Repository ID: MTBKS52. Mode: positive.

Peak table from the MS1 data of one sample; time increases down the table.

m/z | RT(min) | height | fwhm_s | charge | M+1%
1624.359 | 4.87 | 2.9e1 | 4 | - | -
798.694 | 4.87 | 2.1e1 | 3 | - | -
413.576 | 4.87 | 1.8e1 | 3 | - | -
861.131 | 4.87 | 4.1e0 | 2 | - | -
785.199 | 4.88 | 2.5e1 | 4 | 1 | 61
414.073 | 4.88 | 2.1e1 | 4 | - | -
339.109 | 4.88 | 1.1e1 | 3 | - | -
413.064 | 4.89 | 4.1e1 | 5 | - | -
797.678 | 4.89 | 3.9e1 | 4 | - | -
669.179 | 4.89 | 1.3e1 | 4 | - | -
709.109 | 4.90 | 2.3e1 | 3 | - | -
412.562 | 4.90 | 9.1e0 | 5 | - | -
154.991 | 4.92 | 1.2e1 | 3 | - | -
321.060 | 4.93 | 2.6e1 | 2 | - | -
596.168 | 4.93 | 2.0e1 | 3 | - | -
562.044 | 4.93 | 1.2e1 | 4 | - | -
175.149 | 4.94 | 4.5e1 | 4 | - | -
111.022 | 4.94 | 4.1e1 | 6 | - | -
158.008 | 4.94 | 1.8e1 | 10 | - | -
115.968 | 4.94 | 1.1e1 | 3 | - | -
355.123 | 4.96 | 4.2e1 | 4 | - | -
581.153 | 4.96 | 4.0e1 | 4 | - | -
159.966 | 4.96 | 1.1e1 | 5 | - | -
816.189 | 4.96 | 6.7e0 | 4 | - | -
577.148 | 4.97 | 2.9e1 | 2 | - | -
495.143 | 4.98 | 2.0e1 | 4 | - | -
183.192 | 4.99 | 1.3e1 | 2 | - | -
130.007 | 4.99 | 8.1e0 | 7 | - | -
241.882 | 4.99 | 5.5e0 | 4 | - | -
115.969 | 5.00 | 1.5e1 | 10 | - | -
673.211 | 5.01 | 1.9e1 | 4 | - | -
548.103 | 5.01 | 6.1e0 | 4 | - | -
594.289 | 5.02 | 2.1e1 | 8 | - | -
692.120 | 5.02 | 1.5e1 | 3 | - | -
511.242 | 5.02 | 1.3e1 | 3 | - | -
736.128 | 5.04 | 2.0e1 | 4 | - | -
110.021 | 5.04 | 1.3e1 | 6 | - | -
730.154 | 5.04 | 5.1e0 | 3 | - | -
111.522 | 5.04 | 5.1e0 | 4 | - | -
171.991 | 5.04 | 1.2e1 | 9 | - | -
